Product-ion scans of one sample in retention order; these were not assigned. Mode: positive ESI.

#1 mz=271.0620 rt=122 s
#mz,Relative intensity
84.0448,100
114.0559,74
130.0497,61
84.0517,23
130.0579,18
68.0508,6
166.0843,5
137.9848,5
158.0993,4
70.0649,4
96.0429,3
84.0837,3
135.0660,3
99.0456,3
139.9847,3
202.1356,3
111.9800,3
142.0447,3

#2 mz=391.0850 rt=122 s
#mz,Relative intensity
229.0583,100
141.0033,17
274.0488,15
297.1942,14
375.1755,13
86.0986,12
173.1257,12
112.0802,12
223.1180,12
261.1668,11
140.9955,11
326.1598,11
198.0980,11
129.1057,10
201.1237,10
169.0246,9
130.0511,9
162.0926,9
166.0495,9
97.0346,8
170.1188,8
100.1233,8
215.0809,7
104.1144,7
246.0211,7
279.1384,7
228.0695,7
257.0557,7
327.1647,7
239.1102,6
208.1017,6
85.0270,6
91.0366,6
112.1151,6
252.1764,6
290.1533,6

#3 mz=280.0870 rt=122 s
#mz,Relative intensity
206.0805,100
206.0887,36
190.0873,26
162.0912,12
207.0842,11
202.0470,7
201.0473,7
134.0968,6
216.1008,6
202.0587,6
234.1137,5
216.1093,4
136.0616,4
232.0950,4
188.0733,3

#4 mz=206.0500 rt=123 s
#mz,Relative intensity
146.0620,100
128.0513,29
91.0575,28
162.0538,20
119.0700,20
118.0696,18
130.0644,16
174.0565,14
148.0385,12
118.0627,11
129.0651,11
117.0580,11
120.0819,10
119.0786,9
134.0998,9
129.0555,9
175.0705,8
176.0714,8
162.0635,7
175.0593,6
145.0866,6
189.0311,6
133.0515,6
106.0701,5
135.1020,5
188.1090,5
124.0386,5
144.0540,5
132.0441,5
116.0491,5
149.0253,5
144.0468,5
134.0684,4
120.0485,4
104.0462,4
84.0820,4

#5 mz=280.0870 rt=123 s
#mz,Relative intensity
206.0818,100
190.0874,25
162.0917,17
134.0971,7
207.0861,5
232.0993,5
202.0502,5
201.0488,5
136.0757,4
91.0546,3
234.1132,3

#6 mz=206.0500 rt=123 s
#mz,Relative intensity
146.0604,100
118.0640,38
119.0724,29
174.0558,25
128.0552,24
129.0557,17
91.0592,17
143.0340,15
147.0658,14
162.0559,12
129.0657,11
128.0464,10
117.0578,9
144.0464,9
188.1089,7
175.0646,6
116.0490,6
130.0617,6
160.0497,6
108.0799,5
122.0952,5
148.0437,5
134.0948,5
67.0586,5
118.0429,4
117.0676,4
163.0367,4
128.0628,4
160.0749,4
133.0778,4
80.0511,3
120.0777,3
125.0120,3
146.1001,3
176.1116,3

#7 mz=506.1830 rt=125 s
#mz,Relative intensity
199.0432,100
200.0505,12
361.0993,8
225.0766,6
105.0044,3

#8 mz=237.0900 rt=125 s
#mz,Relative intensity
120.0806,100
135.0691,27
192.0905,22
93.0757,18
95.0659,16
220.1381,15
127.0728,14
129.0716,13
139.0610,13
149.0954,11
149.0486,11
126.0643,10
159.0963,10
165.0995,10
108.0881,9
169.1376,9
96.0598,9
123.0875,9
100.0070,9
150.0651,9
84.0854,8
150.0372,8
105.0571,8
108.9493,7
112.0909,7
181.0599,7
176.0472,7
139.0705,7
140.0992,7
163.0305,7
121.0390,6
209.0753,6
209.1036,6
220.0952,6
129.0972,6
164.0655,6

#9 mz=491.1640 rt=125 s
#mz,Relative intensity
183.0652,100
345.1192,39
147.0766,24
130.0548,13
130.0478,8
147.0870,7
184.0749,6
184.0623,4
202.1022,3
101.0743,3

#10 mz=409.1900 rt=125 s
#mz,Relative intensity
262.1518,100
247.0406,47
199.1200,46
245.1208,33
112.0910,25
227.1038,23
133.0614,20
208.0589,19
205.0268,18
130.0495,18
157.1058,17
392.2087,16
254.0535,16
140.0861,15
246.0801,15
199.0215,14
227.1169,14
339.1700,13
245.1297,13
253.1189,13
70.0697,12
264.1786,12
308.1300,12
120.0821,12
115.0919,12
137.0768,12
221.0835,11
181.0881,11
297.0370,11
199.1084,10
185.0871,10
349.1350,10
157.0966,10
168.0717,10
246.1324,10
391.2064,10

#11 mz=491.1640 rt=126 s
#mz,Relative intensity
183.0657,100
345.1192,31
147.0759,11
130.0486,11
184.0696,6
147.0850,6
346.1265,5

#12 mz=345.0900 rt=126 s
#mz,Relative intensity
183.0675,100
123.0478,73
123.0406,24
230.0968,20
184.0766,20
70.0687,20
156.0470,19
140.0534,19
135.0268,16
114.1326,14
137.0592,14
202.1194,14
82.0695,12
86.1005,12
70.0634,11
121.0693,11
129.1025,11
132.0441,10
98.1009,10
144.1021,10
153.0987,10
161.0682,10
299.1190,10
176.1005,10
155.0713,9
175.1187,9
189.0654,9
242.0953,9
184.0629,9
300.1026,9
245.0663,8
168.0397,8
223.0385,8
123.0254,8
227.1139,8
140.0342,8

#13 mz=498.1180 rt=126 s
#mz,Relative intensity
275.9948,100
277.0016,23
199.9857,21
276.0302,20
197.9654,20
378.0207,17
185.9574,15
319.1415,13
360.0193,13
233.9891,11
409.1098,11
233.1745,10
286.1646,10
482.2057,10
183.0697,9
114.1031,9
302.1310,9
87.0577,9
194.0978,9
318.0385,8
287.9913,8
410.1533,8
319.0999,7
291.1413,7
335.1184,7
184.0768,7
336.0482,7
370.1712,7
393.1524,7
187.9714,7
232.0720,7
340.2125,7
429.1090,7
173.1309,6
302.1432,6
153.0818,6

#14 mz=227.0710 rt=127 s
#mz,Relative intensity
84.0462,100
70.0663,56
116.0767,31
181.0528,20
126.0169,19
109.0763,18
116.0695,18
181.0876,16
120.0738,13
136.0744,13
159.0208,11
209.1246,11
138.0940,11
192.9834,11
113.0187,10
128.0632,9
139.0767,9
110.0685,9
118.0604,9
125.0630,9
136.0823,9
167.0744,9
161.0823,8
122.0368,8
128.0421,8
140.0435,8
182.1223,8
210.0556,8
129.0219,8
70.0517,7
108.0794,7
127.0240,7
208.0449,7
117.0502,7
77.0496,7
85.0296,7

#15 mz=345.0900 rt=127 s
#mz,Relative intensity
183.0694,100
183.0612,54
123.0412,54
185.1619,25
70.0692,23
123.0505,22
140.0490,19
165.1315,19
155.0665,17
147.0832,17
175.1220,17
184.1587,17
271.7832,15
139.0491,15
213.1349,14
130.1025,14
238.1883,13
203.0401,13
86.0978,13
137.0637,12
179.0165,12
182.0846,12
78.0146,12
120.0095,12
119.0832,11
153.0403,11
245.0555,11
70.0650,11
141.0550,11
175.1112,11
150.0689,10
207.0332,10
186.0883,9
281.1355,9
283.1517,9
104.1107,9

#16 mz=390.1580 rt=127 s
#mz,Relative intensity
197.1332,100
215.1350,69
208.0973,58
148.0623,43
215.1472,37
130.0578,31
129.0689,27
216.1427,25
84.0450,22
130.0508,21
129.0627,19
86.0953,19
116.0758,15
309.1593,15
223.9920,14
145.0209,13
170.1175,12
69.0764,12
138.0579,12
92.0562,12
173.1255,12
175.1186,11
179.1242,11
130.0431,10
114.0580,10
257.0908,10
291.1327,10
132.1110,10
170.0680,10
337.1460,10
137.0658,9
128.0390,9
130.0693,9
140.9990,9
181.0695,9
190.0787,8

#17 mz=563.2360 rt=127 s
#mz,Relative intensity
231.1343,100
201.0866,46
432.2179,23
173.0925,21
201.0995,19
431.2090,17
431.2216,16
446.1157,15
344.1834,13
238.1187,12
112.0506,12
86.0666,9
296.1205,8
504.0529,8
183.0636,8
431.1205,8
280.0753,8
333.1290,7
209.0672,7
299.0591,7
367.1034,6
344.1974,6
169.0469,6
315.0934,5
261.0667,5
282.0515,5
506.1001,5
225.1112,5
264.1247,5
311.0389,5
401.1402,5
413.2028,4
413.6874,4
545.2664,4
230.9513,4
306.1424,4

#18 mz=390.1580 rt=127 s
#mz,Relative intensity
86.0989,100
197.1298,53
215.1357,51
130.0511,37
208.0977,36
164.1021,23
129.0663,20
225.0305,19
197.1401,19
259.0947,16
84.0484,15
167.0723,15
120.0426,14
312.1620,13
215.1457,13
147.0434,13
213.0994,13
129.0942,13
243.0880,13
69.0718,12
242.0885,12
148.0654,12
97.1077,11
216.0992,11
331.0260,11
130.0590,11
291.1326,11
129.0607,11
86.0713,11
102.0564,10
216.1404,10
148.0447,9
267.1134,9
104.0560,9
198.1125,9
129.0735,9

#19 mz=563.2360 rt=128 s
#mz,Relative intensity
231.1345,100
431.2215,29
201.0852,27
431.2041,17
225.0764,17
344.1794,14
201.0965,14
146.0695,13
528.1512,13
173.0898,11
432.2106,10
363.1830,9
367.1198,8
157.1418,8
240.1437,7
492.2902,6
202.0727,5
397.1104,5
547.2338,5
432.2289,5
266.1945,5
291.1558,5
184.0922,5
273.1142,5
387.1442,5
115.0383,4
169.0484,4
209.1157,4
314.1498,4
335.0852,4
354.0473,4
185.1378,4
362.1323,4
438.1040,4
103.0411,4
173.1005,4

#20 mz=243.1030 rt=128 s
#mz,Relative intensity
86.0965,100
96.0460,99
84.0447,87
144.0632,40
185.0799,33
139.0843,24
125.0687,19
112.1113,17
129.0658,17
181.0817,17
128.0657,17
97.0274,16
131.0911,15
85.0280,15
226.1423,14
226.1530,14
145.0442,13
125.0613,13
138.0914,12
128.0520,12
137.1128,12
107.0846,11
181.1741,11
129.1144,11
116.0658,11
143.0787,11
67.0512,10
105.0130,10
119.0736,10
178.1221,10
77.0405,9
115.0383,9
117.0593,9
97.0557,9
136.0505,9
99.0052,9

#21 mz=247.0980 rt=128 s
#mz,Relative intensity
86.0966,100
141.1029,61
88.0409,18
166.0854,15
113.1144,14
113.1031,13
69.0702,13
174.0596,11
110.0222,11
156.1019,9
98.0218,9
94.0715,9
132.1052,9
161.1025,8
155.0613,8
138.0917,7
201.1074,7
124.0429,7
175.2122,7
110.0274,7
70.0338,6
97.0642,6
166.0924,6
115.0803,6
132.0987,6
141.0686,6
142.1007,6
85.0371,5
146.0720,5
103.0610,5
187.0650,5
83.0912,5
106.0100,5
160.0807,5
110.9853,5
185.0362,5

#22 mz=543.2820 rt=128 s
#mz,Relative intensity
499.3069,100
499.3265,87
500.3116,51
440.2653,42
260.2026,37
114.1051,26
481.2989,22
223.0114,20
301.2416,18
428.2661,18
500.3432,15
197.1321,15
382.1195,15
498.0376,14
422.2577,13
222.9908,13
459.1649,12
217.0123,11
221.0522,10
242.1875,10
396.0058,10
199.1104,10
175.1258,9
230.0959,8
320.1423,8
498.1025,8
232.1062,8
267.0676,8
259.1814,8
464.2681,7
110.0682,7
457.2881,7
228.1491,7
340.8803,7
202.1564,6
278.2184,6

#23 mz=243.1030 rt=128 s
#mz,Relative intensity
86.0960,100
84.0434,95
96.0426,69
226.1441,44
96.0487,33
144.0663,30
162.0742,25
96.0537,17
167.0839,11
185.0292,11
72.0429,11
113.0678,11
112.1069,10
83.0874,10
108.0308,10
116.0681,10
126.0576,10
183.0562,10
113.0609,10
115.0410,10
178.1206,9
162.0844,9
125.0587,9
185.0656,9
83.0617,9
158.0963,9
165.0409,9
169.0764,9
128.0459,9
152.1117,9
156.1113,9
72.0822,8
129.1072,8
178.1294,8
198.0553,8
183.0274,7

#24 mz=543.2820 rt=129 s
#mz,Relative intensity
499.3171,100
114.1042,33
440.2677,14
481.3028,11
500.3160,11
481.3264,10
129.1053,10
70.0721,8
357.2115,8
230.1306,7
216.0966,7
284.1479,7
319.2466,6
178.0656,6
215.0559,6
323.1275,6
301.2407,6
191.0702,5
152.0750,5
319.2601,5
147.0771,4
273.0426,4
320.2434,4
368.1708,4
242.1975,4
251.0448,4
256.1176,4
293.1000,4
80.0461,4
199.1097,4
371.2401,4
178.0867,3
255.0903,3
482.3062,3
71.0734,3
222.9874,3

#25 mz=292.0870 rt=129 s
#mz,Relative intensity
112.0404,100
156.0831,82
91.0551,64
97.0279,60
136.0796,50
103.0530,45
130.0608,43
120.0826,40
129.0713,40
246.1158,35
130.0693,35
182.0837,35
184.0879,21
95.0553,20
132.0811,19
79.0551,15
164.0687,15
143.0592,15
182.1033,13
216.1196,13
192.0659,12
198.0922,12
153.0767,12
135.0601,11
146.0605,11
96.0510,11
131.0506,11
132.0899,10
108.0451,10
202.0909,10
202.0515,9
229.1099,9
117.0708,9
168.0823,9
143.0883,9
162.1037,8

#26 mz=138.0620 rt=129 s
#mz,Relative intensity
122.0604,100
94.0657,52
108.0863,40
95.0777,35
95.0715,34
109.0537,28
120.0814,27
123.0686,27
96.0830,23
96.0485,23
103.0577,22
136.0738,21
91.0507,20
94.0724,19
108.0799,18
55.9373,16
77.0385,15
93.0666,15
92.0530,14
79.0526,12
105.0615,12
108.0716,11
106.0512,11
110.1038,10
110.0958,9
105.0737,8
110.0600,8
53.0414,8
81.0606,8
95.0383,8
91.0547,7
106.0624,7
92.0482,7

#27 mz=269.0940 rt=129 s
#mz,Relative intensity
164.0749,100
210.0776,41
138.0546,30
164.0665,28
70.0648,27
124.0751,25
71.0476,23
146.0580,23
136.0849,22
146.0667,20
138.0647,17
112.0407,17
182.0777,16
136.1046,16
130.1044,15
124.0471,15
119.0526,12
94.0305,12
135.0501,12
68.0530,11
120.0836,11
140.0699,11
182.0862,10
126.0698,10
116.0733,10
209.0914,10
149.0559,10
122.0241,10
165.1089,9
132.0536,9
242.0820,8
112.0783,8
197.0736,8
70.0715,8
84.0816,8
156.0782,8

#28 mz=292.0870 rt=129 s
#mz,Relative intensity
112.0384,100
91.0524,69
112.0446,55
97.0313,52
103.0541,38
246.1248,25
246.1125,25
198.0961,25
130.0678,24
164.0715,23
136.0733,22
171.0826,22
120.0791,21
212.1117,20
129.0753,19
115.0546,19
167.0803,17
143.0832,17
182.0892,16
156.0801,16
202.0877,15
136.0832,15
182.0817,14
110.0723,14
244.0943,14
158.0999,14
71.0509,13
103.0606,13
274.1792,12
143.0578,12
91.0627,10
113.1097,10
203.0952,10
146.0636,10
131.0489,9
229.0772,9

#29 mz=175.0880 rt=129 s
#mz,Relative intensity
70.0690,100
70.0646,54
128.0519,38
133.0561,27
91.0554,24
160.0658,21
158.0954,20
107.0567,17
161.0424,14
150.0537,12
117.0600,11
134.0952,11
119.0904,11
130.0735,11
160.0875,10
131.0338,10
146.1008,10
131.0636,9
133.0904,9
161.0890,9
89.0389,9
92.9097,8
135.0455,8
144.0891,8
119.0499,8
148.1112,8
104.0354,8
133.0778,8
146.0927,7
53.9391,7
110.9718,7
134.0548,7
158.0867,7
104.0486,7
106.0701,7
134.9877,7

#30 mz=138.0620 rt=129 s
#mz,Relative intensity
123.0694,100
94.0678,84
122.0641,82
77.0373,54
108.0855,49
122.0546,45
94.0616,35
95.0795,35
108.0789,25
110.0980,22
95.0691,20
110.0633,19
94.0545,17
120.0782,17
91.0568,17
80.0486,15
55.9355,13
109.0867,13
96.0903,12
96.9608,11
92.0493,11
124.0783,11
121.0823,10
51.0259,10
108.0443,10
55.9391,9
93.0670,9
120.0466,9
136.0802,9
96.0791,8
55.9317,8
110.0722,8
81.0284,7
92.0453,7
108.0538,7
110.1051,7

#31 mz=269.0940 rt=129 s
#mz,Relative intensity
164.0693,100
164.0797,29
209.0951,22
138.0610,15
71.0480,15
139.0704,15
138.0522,15
112.1171,13
183.1039,13
146.0595,11
113.0385,9
251.1468,9
112.0433,9
210.0741,9
210.0920,8
165.0746,8
205.1462,8
182.0847,7
109.0619,7
154.0130,7
242.1000,7
252.0885,7
180.0719,7
209.0887,7
223.1368,7
110.0726,7
129.1031,7
152.0803,6
137.0725,6
206.1281,6
103.0640,6
96.0855,6
149.0254,6
202.0652,6
156.0837,6
164.0935,6

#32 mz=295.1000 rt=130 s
#mz,Relative intensity
120.0802,100
267.1849,25
120.0896,21
84.0781,12
148.0684,10
112.0480,8
207.1500,7
278.1187,7
168.9994,7
126.0629,6
149.0251,6
130.0899,6
103.0601,6
102.0574,6
278.1082,6
208.1422,6
267.1982,6
91.0628,6
97.0773,5
103.0514,5
174.0724,5
100.0385,5
110.0968,5
122.0216,5
105.0716,4
130.0448,4
217.8679,4
84.0437,4
124.0430,3
82.0552,3
146.0789,3
187.0558,3
207.1413,3
127.0756,3
251.1469,3
120.0190,3

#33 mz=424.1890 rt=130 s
#mz,Relative intensity
244.1552,100
406.2113,46
245.1595,12
226.1460,7
262.1648,6
407.2037,4
144.0690,3

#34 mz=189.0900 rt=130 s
#mz,Relative intensity
116.0515,100
128.0508,94
144.0485,41
89.0391,31
172.0426,26
118.0692,15
86.0959,13
139.9530,13
146.0801,12
144.0842,12
173.1162,12
115.0561,11
133.0800,10
145.0885,9
101.0391,8
130.0277,8
130.0576,8
172.0312,8
120.0395,8
131.0625,8
132.1092,7
146.1003,7
132.0825,6
162.0379,6
117.0439,6
141.0505,6
143.0836,5
107.0590,5
110.0722,5
112.9586,5
118.0606,5
129.0600,5
171.0318,5
74.0159,5
102.9475,5
121.0947,5

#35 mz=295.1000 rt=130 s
#mz,Relative intensity
120.0830,100
207.1531,34
149.0235,19
267.1888,15
84.0808,15
146.0705,15
84.0872,13
278.1106,12
209.1118,12
278.1232,11
190.0835,10
70.0676,9
140.0823,9
192.0699,9
101.1102,8
267.1786,8
86.1036,7
186.0529,7
121.0827,7
103.0581,7
77.0377,6
112.0484,6
166.0952,6
249.0033,6
166.0860,6
121.0914,6
208.1359,6
117.0706,6
132.0451,6
186.1041,6
204.1092,6
185.0453,6
149.0694,5
145.0692,5
209.0673,5
207.1402,5

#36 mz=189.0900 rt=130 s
#mz,Relative intensity
116.0491,100
128.0477,54
86.0975,47
144.0426,36
172.0423,29
144.0506,29
148.0409,21
172.0314,15
124.9438,15
106.0328,13
117.0559,13
145.0703,13
148.1139,12
148.0627,12
130.0248,11
89.0388,10
132.1005,10
144.0596,8
128.0637,8
145.0806,8
127.0525,8
100.0005,8
107.0404,7
91.0593,7
97.0256,7
174.0960,7
79.0519,7
109.0538,7
147.0815,7
91.0517,7
156.0812,7
172.0539,6
78.0311,6
91.0467,6
126.0545,6
161.0812,6

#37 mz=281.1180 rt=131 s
#mz,Relative intensity
136.0756,100
150.0763,49
72.0806,34
119.0475,22
136.0590,19
150.0849,16
165.0520,13
162.0424,12
123.0478,12
171.9655,11
91.0578,11
132.0810,8
137.0780,8
235.1173,8
148.0827,7
222.0864,7
120.0783,6
148.1030,6
119.0551,6
105.0719,6
91.0498,5
139.0947,5
122.0272,5
203.0475,5
151.0842,5
165.0592,4
236.1439,4
123.0396,4
235.1580,4
121.0885,4
130.0637,4
147.0425,4
165.1045,4
185.1106,4
154.1260,4
179.0696,4

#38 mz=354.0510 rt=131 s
#mz,Relative intensity
130.0486,100
177.0344,83
130.0603,27
122.0127,27
112.0407,23
208.0083,23
122.0056,21
243.0390,16
160.0078,15
84.0462,13
303.0803,12
147.0155,12
116.0689,11
221.0518,9
194.8833,9
180.0642,8
101.0719,8
181.0650,8
131.0258,8
185.0529,7
203.0012,7
244.0594,7
268.0299,7
203.0921,7
208.1500,7
108.0840,7
147.0445,7
178.0413,7
128.0066,7
157.0091,7
202.0833,7
260.2169,7
266.1048,7
110.0707,6
225.0610,6
240.9904,6

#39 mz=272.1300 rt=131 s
#mz,Relative intensity
122.0237,100
94.0285,67
70.0639,34
163.0491,19
127.0857,16
116.0698,13
121.0295,11
114.0914,11
100.1141,10
70.0713,10
104.0712,10
135.0565,9
155.0611,9
166.1339,8
155.0833,8
127.1008,7
198.0887,7
136.0659,7
130.0631,7
173.0720,7
212.1385,7
137.0637,7
209.0633,7
118.0670,6
210.1192,6
154.0703,6
187.0763,6
97.0317,6
93.0604,6
137.0800,6
200.0759,6
86.1027,6
212.0772,6
218.1830,6
108.0369,6
112.1152,6

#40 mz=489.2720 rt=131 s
#mz,Relative intensity
129.1040,100
391.2137,89
84.0824,45
159.0867,39
171.1492,38
292.1258,35
472.2875,32
310.1326,31
292.1109,30
132.1100,27
340.1984,26
183.0688,26
376.2349,23
471.1104,23
471.3051,23
272.1568,22
340.0844,21
377.2240,20
472.1894,20
327.1389,19
167.1149,18
213.0626,16
183.1185,16
215.1423,16
230.1063,16
144.0691,16
200.1441,16
129.1129,15
273.1710,15
202.0854,15
143.1355,14
159.0729,14
175.1136,14
330.0710,13
339.1160,13
374.1908,13

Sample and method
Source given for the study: cover crops
Preparation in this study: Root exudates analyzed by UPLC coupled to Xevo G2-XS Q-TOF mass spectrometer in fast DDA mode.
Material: root exudate
Study: CoverCrop RootExudates LCMS/MS DDA
Accession: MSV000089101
